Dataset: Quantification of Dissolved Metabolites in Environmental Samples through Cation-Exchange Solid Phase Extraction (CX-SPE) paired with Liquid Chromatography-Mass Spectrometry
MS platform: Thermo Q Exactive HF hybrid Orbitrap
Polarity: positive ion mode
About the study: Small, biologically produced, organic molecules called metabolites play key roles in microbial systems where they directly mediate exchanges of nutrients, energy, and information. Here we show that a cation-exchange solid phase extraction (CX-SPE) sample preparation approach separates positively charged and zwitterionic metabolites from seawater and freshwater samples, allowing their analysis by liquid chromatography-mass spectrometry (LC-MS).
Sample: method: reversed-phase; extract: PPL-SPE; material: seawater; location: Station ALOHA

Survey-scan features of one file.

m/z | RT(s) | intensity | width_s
229.082 | 55 | 1.4e5 | 2
354.130 | 55 | 1.4e5 | 14
259.093 | 55 | 1.4e5 | 6
298.104 | 55 | 1.3e5 | 3
298.129 | 55 | 1.3e5 | 6
234.134 | 55 | 1.3e5 | 3
230.139 | 55 | 1.3e5 | 5
277.176 | 55 | 1.3e5 | 2
274.129 | 55 | 1.2e5 | 9
302.135 | 55 | 1.2e5 | 3
310.104 | 55 | 1.2e5 | 2
321.166 | 55 | 1.1e5 | 2
328.151 | 55 | 1.1e5 | 6
288.144 | 55 | 1.0e5 | 3
368.110 | 55 | 1.0e5 | 3
183.065 | 55 | 1.0e5 | 3
202.108 | 55 | 4.7e5 | 5
188.092 | 55 | 4.5e5 | 3
317.182 | 55 | 3.6e5 | 2
204.087 | 55 | 3.5e5 | 4
158.081 | 55 | 3.3e5 | 6
285.108 | 55 | 3.3e5 | 4
271.129 | 55 | 3.0e5 | 5
179.118 | 55 | 2.9e5 | 4
213.124 | 55 | 2.7e5 | 4
215.102 | 55 | 2.6e5 | 3
243.098 | 55 | 2.6e5 | 3
229.155 | 55 | 2.4e5 | 2
206.139 | 55 | 2.4e5 | 3
255.098 | 55 | 2.3e5 | 5
141.055 | 55 | 2.3e5 | 4
203.103 | 55 | 2.3e5 | 3
201.073 | 55 | 2.2e5 | 5
256.155 | 55 | 2.2e5 | 3
258.109 | 55 | 2.2e5 | 3
341.098 | 55 | 2.1e5 | 6
283.129 | 55 | 2.1e5 | 18
270.109 | 55 | 2.1e5 | 3
281.113 | 55 | 2.0e5 | 32
201.087 | 55 | 1.9e5 | 4
198.113 | 55 | 1.9e5 | 3
283.093 | 55 | 1.9e5 | 8
255.134 | 55 | 1.8e5 | 16
185.092 | 55 | 1.7e5 | 9
201.124 | 55 | 1.7e5 | 3
246.097 | 55 | 1.7e5 | 5
371.109 | 55 | 1.6e5 | 14
262.092 | 55 | 1.5e5 | 4
300.144 | 55 | 1.5e5 | 4
272.149 | 55 | 1.5e5 | 6
300.119 | 55 | 1.5e5 | 4
286.129 | 55 | 1.5e5 | 11
249.124 | 55 | 1.4e5 | 5
317.135 | 55 | 1.3e5 | 3
303.119 | 55 | 1.3e5 | 6
328.139 | 55 | 1.2e5 | 2
350.145 | 55 | 1.2e5 | 17
288.119 | 55 | 1.0e5 | 3
128.030 | 55 | 3.9e5 | 2
122.033 | 55 | 3.9e5 | 2
211.033 | 55 | 3.5e5 | 2
139.538 | 55 | 2.9e5 | 2
279.192 | 55 | 2.9e5 | 2
283.058 | 55 | 2.8e5 | 1
174.149 | 55 | 2.7e5 | 2
222.113 | 55 | 2.7e5 | 11
93.058 | 55 | 2.7e5 | 2
179.017 | 55 | 2.6e5 | 2
202.180 | 55 | 2.6e5 | 2
315.119 | 55 | 2.6e5 | 6
137.082 | 55 | 2.5e5 | 1
297.108 | 55 | 2.4e5 | 17
278.124 | 55 | 2.2e5 | 4
325.103 | 55 | 2.2e5 | 16
298.140 | 55 | 2.2e5 | 3
133.541 | 55 | 2.1e5 | 2
104.043 | 55 | 2.1e5 | 1
252.060 | 55 | 2.0e5 | 2
234.049 | 55 | 1.8e5 | 2
131.039 | 55 | 1.8e5 | 2
282.134 | 55 | 1.7e5 | 5
329.135 | 55 | 1.7e5 | 12
200.103 | 55 | 1.6e5 | 3
250.129 | 55 | 1.5e5 | 3
359.109 | 55 | 1.5e5 | 9
299.088 | 55 | 1.5e5 | 6
324.119 | 55 | 1.5e5 | 9
306.119 | 55 | 1.4e5 | 10
326.135 | 55 | 1.4e5 | 15
260.124 | 55 | 1.3e5 | 3
264.108 | 55 | 1.3e5 | 2
98.061 | 55 | 1.3e5 | 15
239.139 | 55 | 1.3e5 | 2
290.124 | 55 | 1.2e5 | 16
243.059 | 55 | 1.2e5 | 1
302.124 | 55 | 1.1e5 | 3
286.186 | 56 | 3.4e5 | 2
247.166 | 56 | 3.1e5 | 2
245.099 | 56 | 2.9e5 | 2
273.145 | 56 | 2.6e5 | 3
247.100 | 56 | 2.6e5 | 3
271.093 | 56 | 2.4e5 | 5
355.114 | 56 | 2.3e5 | 17
282.155 | 56 | 2.1e5 | 3
112.076 | 56 | 2.1e5 | 11
369.130 | 56 | 1.9e5 | 37
244.155 | 56 | 1.5e5 | 3
220.082 | 56 | 1.5e5 | 3
167.081 | 56 | 1.5e5 | 3
316.103 | 56 | 1.4e5 | 17
370.125 | 56 | 1.3e5 | 5
292.103 | 56 | 1.3e5 | 9
289.103 | 56 | 1.2e5 | 3
312.145 | 56 | 1.2e5 | 3
313.103 | 56 | 2.7e5 | 12
115.539 | 56 | 2.5e5 | 1
154.050 | 56 | 2.5e5 | 2
169.035 | 56 | 2.2e5 | 2
330.166 | 56 | 2.2e5 | 3
343.114 | 56 | 2.0e5 | 14
342.130 | 56 | 1.3e5 | 9
235.049 | 56 | 4.9e5 | 2
133.086 | 56 | 4.0e5 | 2
282.120 | 56 | 2.3e5 | 3
110.097 | 56 | 2.3e5 | 2
103.039 | 56 | 2.3e5 | 2
189.052 | 56 | 1.5e5 | 1
334.114 | 56 | 1.5e5 | 6
383.109 | 56 | 1.5e5 | 15
198.076 | 56 | 1.4e5 | 7
314.124 | 56 | 1.1e5 | 61
352.114 | 56 | 1.1e5 | 3
401.120 | 56 | 9.6e4 | 2
210.134 | 57 | 4.0e5 | 2
128.071 | 57 | 3.7e5 | 4
226.144 | 57 | 2.5e5 | 8
341.135 | 57 | 1.9e5 | 28
293.123 | 57 | 1.6e5 | 2
249.028 | 57 | 1.3e5 | 1
124.087 | 57 | 9.9e4 | 2
122.060 | 57 | 4.3e5 | 26
189.123 | 57 | 1.6e5 | 2
166.123 | 57 | 9.7e4 | 2
145.097 | 57 | 3.1e5 | 3
256.118 | 57 | 3.1e5 | 2
172.097 | 57 | 2.8e5 | 14
256.176 | 57 | 2.6e5 | 2
250.108 | 57 | 2.6e5 | 9
175.097 | 57 | 2.4e5 | 2
141.051 | 57 | 2.1e5 | 17
183.113 | 57 | 1.6e5 | 8
162.091 | 57 | 1.2e5 | 2
243.084 | 57 | 1.1e5 | 2
149.071 | 58 | 2.5e5 | 2
198.149 | 58 | 1.8e5 | 5
168.565 | 58 | 1.3e5 | 22
286.092 | 58 | 1.1e5 | 9
102.055 | 58 | 1.1e5 | 6
169.084 | 58 | 1.1e5 | 1
106.992 | 58 | 1.1e5 | 9
356.146 | 58 | 1.1e5 | 8
299.135 | 58 | 9.4e4 | 2
211.071 | 58 | 8.9e4 | 2
314.087 | 58 | 8.8e4 | 10
143.107 | 58 | 8.8e4 | 2
208.118 | 58 | 4.8e5 | 2
170.081 | 58 | 3.9e5 | 3
162.033 | 58 | 3.6e5 | 2
230.100 | 58 | 2.3e5 | 2
140.082 | 58 | 1.6e5 | 2
280.118 | 58 | 1.3e5 | 11
110.009 | 58 | 1.2e5 | 35
132.004 | 58 | 1.1e5 | 8
220.097 | 58 | 8.0e4 | 2
384.141 | 58 | 7.1e4 | 2
128.107 | 58 | 3.9e5 | 3
161.081 | 58 | 2.3e5 | 2
189.044 | 58 | 1.4e5 | 2
159.065 | 58 | 8.5e4 | 2
168.138 | 59 | 4.7e5 | 4
220.118 | 59 | 3.0e5 | 7
280.155 | 59 | 1.3e5 | 2
234.134 | 59 | 1.3e5 | 2
257.161 | 59 | 1.2e5 | 2
152.036 | 59 | 1.2e5 | 37
259.165 | 59 | 1.0e5 | 3
125.003 | 59 | 9.5e4 | 7
129.055 | 59 | 9.1e4 | 3
153.066 | 59 | 8.6e4 | 3
231.134 | 59 | 8.1e4 | 2
282.155 | 59 | 8.0e4 | 1
105.070 | 59 | 7.8e4 | 2
250.129 | 59 | 7.7e4 | 3
196.016 | 59 | 4.6e5 | 2
243.105 | 59 | 3.0e5 | 2
125.071 | 59 | 2.3e5 | 4
164.107 | 59 | 2.2e5 | 9
193.097 | 59 | 1.0e5 | 2
307.129 | 59 | 8.6e4 | 5
155.107 | 59 | 7.9e4 | 3
265.118 | 59 | 7.8e4 | 4
180.102 | 59 | 4.9e5 | 3
126.128 | 59 | 2.3e5 | 3
272.124 | 59 | 2.0e5 | 3
169.097 | 59 | 1.8e5 | 3
119.049 | 59 | 1.6e5 | 2
147.044 | 59 | 1.5e5 | 2
292.176 | 59 | 9.3e4 | 2
208.133 | 60 | 1.5e5 | 9
144.043 | 60 | 1.0e5 | 8
291.155 | 60 | 2.6e5 | 3
192.102 | 60 | 1.8e5 | 8
144.982 | 60 | 1.6e5 | 15
298.165 | 60 | 1.2e5 | 4
330.059 | 60 | 1.1e5 | 8
273.127 | 60 | 8.8e4 | 5
336.166 | 60 | 8.4e4 | 4
320.171 | 60 | 7.4e4 | 2
270.191 | 60 | 4.9e5 | 2
200.165 | 60 | 3.0e5 | 2
211.108 | 60 | 2.1e5 | 9
302.087 | 60 | 1.4e5 | 12
192.123 | 60 | 1.4e5 | 2
94.046 | 60 | 1.2e5 | 9
242.160 | 60 | 9.5e4 | 1
166.050 | 60 | 3.0e5 | 2
146.060 | 60 | 2.3e5 | 3
178.086 | 60 | 1.5e5 | 7
229.155 | 60 | 1.2e5 | 3
241.155 | 60 | 1.0e5 | 4
282.191 | 60 | 9.2e4 | 1
279.134 | 60 | 9.1e4 | 5
344.134 | 60 | 8.1e4 | 7
294.134 | 60 | 8.1e4 | 5
218.139 | 61 | 2.7e5 | 3
158.154 | 61 | 1.9e5 | 3
120.056 | 61 | 1.5e5 | 2
122.097 | 61 | 9.5e4 | 5
312.156 | 61 | 8.8e4 | 4
143.082 | 61 | 8.7e4 | 1
339.155 | 61 | 7.9e4 | 3
240.160 | 61 | 2.9e5 | 4
196.133 | 61 | 2.8e5 | 5
157.047 | 61 | 2.7e5 | 3
252.123 | 61 | 2.4e5 | 11
239.113 | 61 | 1.4e5 | 2
308.171 | 61 | 9.5e4 | 2
156.984 | 61 | 8.1e4 | 3
105.070 | 61 | 6.4e4 | 3
261.094 | 61 | 2.3e5 | 2
135.065 | 61 | 2.0e5 | 2
186.076 | 61 | 1.6e5 | 13
162.113 | 61 | 1.2e5 | 2
103.039 | 61 | 1.2e5 | 2
180.066 | 61 | 1.2e5 | 2
242.103 | 61 | 9.7e4 | 3
365.229 | 61 | 8.9e4 | 2
413.119 | 61 | 7.9e4 | 6
93.045 | 62 | 4.2e5 | 2
222.124 | 62 | 2.3e5 | 2
174.113 | 62 | 1.7e5 | 6
274.140 | 62 | 1.7e5 | 2
397.125 | 62 | 1.3e5 | 21
171.055 | 62 | 1.2e5 | 8
330.119 | 62 | 1.1e5 | 45
159.149 | 62 | 1.1e5 | 2
249.100 | 62 | 9.5e4 | 2
174.954 | 62 | 8.9e4 | 4
249.123 | 62 | 8.6e4 | 4
260.150 | 62 | 7.1e4 | 4
216.094 | 62 | 3.5e5 | 68
228.160 | 62 | 1.9e5 | 3
222.134 | 62 | 1.7e5 | 3
284.171 | 62 | 1.4e5 | 5
110.522 | 62 | 1.3e5 | 15
234.113 | 62 | 1.1e5 | 14
315.096 | 62 | 9.9e4 | 13
199.094 | 62 | 9.4e4 | 3
173.081 | 62 | 9.0e4 | 4
275.124 | 62 | 7.7e4 | 2
186.149 | 62 | 3.9e5 | 3
187.060 | 62 | 9.3e4 | 2
239.139 | 62 | 8.1e4 | 4
404.119 | 62 | 6.7e4 | 4
302.181 | 63 | 4.6e5 | 3
307.136 | 63 | 4.3e5 | 3
323.218 | 63 | 2.6e5 | 3
141.047 | 63 | 1.8e5 | 2
141.034 | 63 | 1.6e5 | 2
183.077 | 63 | 1.5e5 | 3
249.133 | 63 | 1.3e5 | 3
263.139 | 63 | 1.2e5 | 7
129.102 | 63 | 1.2e5 | 2
193.134 | 63 | 9.5e4 | 4
261.145 | 63 | 3.1e5 | 3
181.097 | 63 | 3.1e5 | 3
299.072 | 63 | 2.4e5 | 3
268.104 | 63 | 1.7e5 | 2
184.097 | 63 | 1.5e5 | 14
527.145 | 63 | 1.1e5 | 2
477.216 | 63 | 4.9e5 | 3
179.082 | 63 | 1.5e5 | 5
243.170 | 63 | 1.3e5 | 2
179.118 | 63 | 1.2e5 | 3
236.092 | 63 | 9.2e4 | 2
330.212 | 64 | 2.7e5 | 4
289.126 | 64 | 2.3e5 | 4
196.028 | 64 | 1.7e5 | 2
129.091 | 64 | 1.4e5 | 10
300.144 | 64 | 7.8e4 | 4
99.045 | 64 | 3.6e5 | 4
91.055 | 64 | 3.3e5 | 4
339.119 | 64 | 2.8e5 | 21
202.071 | 64 | 2.2e5 | 9
238.144 | 64 | 1.7e5 | 8
328.103 | 64 | 1.4e5 | 20
276.098 | 64 | 1.2e5 | 2
149.953 | 64 | 1.2e5 | 28
304.103 | 64 | 1.1e5 | 22
144.066 | 64 | 1.1e5 | 8
226.071 | 64 | 1.0e5 | 6
104.031 | 64 | 8.6e4 | 6
374.109 | 64 | 8.6e4 | 18
166.123 | 64 | 7.9e4 | 4
171.006 | 64 | 7.7e4 | 6
312.202 | 64 | 7.6e4 | 3
279.075 | 64 | 4.1e5 | 2
233.079 | 64 | 3.9e5 | 2
264.108 | 64 | 2.7e5 | 2
326.181 | 64 | 2.1e5 | 2
291.191 | 64 | 2.1e5 | 2
126.044 | 64 | 2.0e5 | 2
239.103 | 64 | 1.9e5 | 14
146.154 | 64 | 1.8e5 | 2
226.053 | 64 | 1.7e5 | 159
215.102 | 64 | 1.7e5 | 2
353.134 | 64 | 1.6e5 | 49
258.097 | 64 | 1.5e5 | 27
300.108 | 64 | 1.3e5 | 21
230.102 | 64 | 1.3e5 | 7
351.119 | 64 | 1.3e5 | 36
308.149 | 64 | 1.2e5 | 6
312.108 | 64 | 1.2e5 | 48
310.140 | 64 | 1.1e5 | 13
348.129 | 64 | 1.1e5 | 22
386.109 | 64 | 1.1e5 | 22
332.134 | 64 | 1.0e5 | 50
362.108 | 64 | 8.4e4 | 2
367.150 | 64 | 7.1e4 | 2
137.552 | 65 | 2.6e5 | 2
151.097 | 65 | 2.3e5 | 3
268.212 | 65 | 1.7e5 | 2
318.119 | 65 | 1.3e5 | 30
360.129 | 65 | 1.3e5 | 51
338.181 | 65 | 1.2e5 | 3
260.076 | 65 | 1.2e5 | 4
340.103 | 65 | 1.2e5 | 26
308.113 | 65 | 1.1e5 | 4
399.140 | 65 | 1.0e5 | 32
185.081 | 65 | 9.8e4 | 7
371.145 | 65 | 9.8e4 | 16
179.070 | 65 | 9.7e4 | 28
228.087 | 65 | 9.1e4 | 4
139.112 | 65 | 8.3e4 | 5
294.000 | 65 | 8.1e4 | 6
352.150 | 65 | 7.5e4 | 4
232.081 | 65 | 5.0e5 | 2
179.567 | 65 | 4.5e5 | 2
123.539 | 65 | 4.0e5 | 2
113.065 | 65 | 3.9e5 | 2
233.038 | 65 | 3.6e5 | 2
272.027 | 65 | 1.9e5 | 2
156.066 | 65 | 1.9e5 | 3
124.112 | 65 | 1.8e5 | 3
144.052 | 65 | 1.8e5 | 2
215.028 | 65 | 1.7e5 | 2
251.103 | 65 | 1.5e5 | 7
348.163 | 65 | 1.2e5 | 2
138.566 | 65 | 1.2e5 | 2
159.011 | 65 | 1.1e5 | 161
388.124 | 65 | 1.1e5 | 42
153.066 | 65 | 1.1e5 | 2
126.055 | 65 | 1.1e5 | 2
228.106 | 65 | 1.0e5 | 27
234.077 | 65 | 9.8e4 | 2
400.124 | 65 | 9.8e4 | 33
328.139 | 65 | 9.1e4 | 4
278.139 | 65 | 8.8e4 | 15
256.082 | 65 | 8.7e4 | 9
378.140 | 65 | 8.2e4 | 8
191.075 | 65 | 4.4e5 | 2
126.041 | 65 | 3.9e5 | 2
132.073 | 65 | 2.5e5 | 2
269.086 | 65 | 2.4e5 | 2
170.562 | 65 | 2.3e5 | 2
237.060 | 65 | 2.2e5 | 2
114.534 | 65 | 2.1e5 | 2
135.548 | 65 | 1.7e5 | 2
385.125 | 65 | 1.5e5 | 15
205.044 | 65 | 1.5e5 | 2
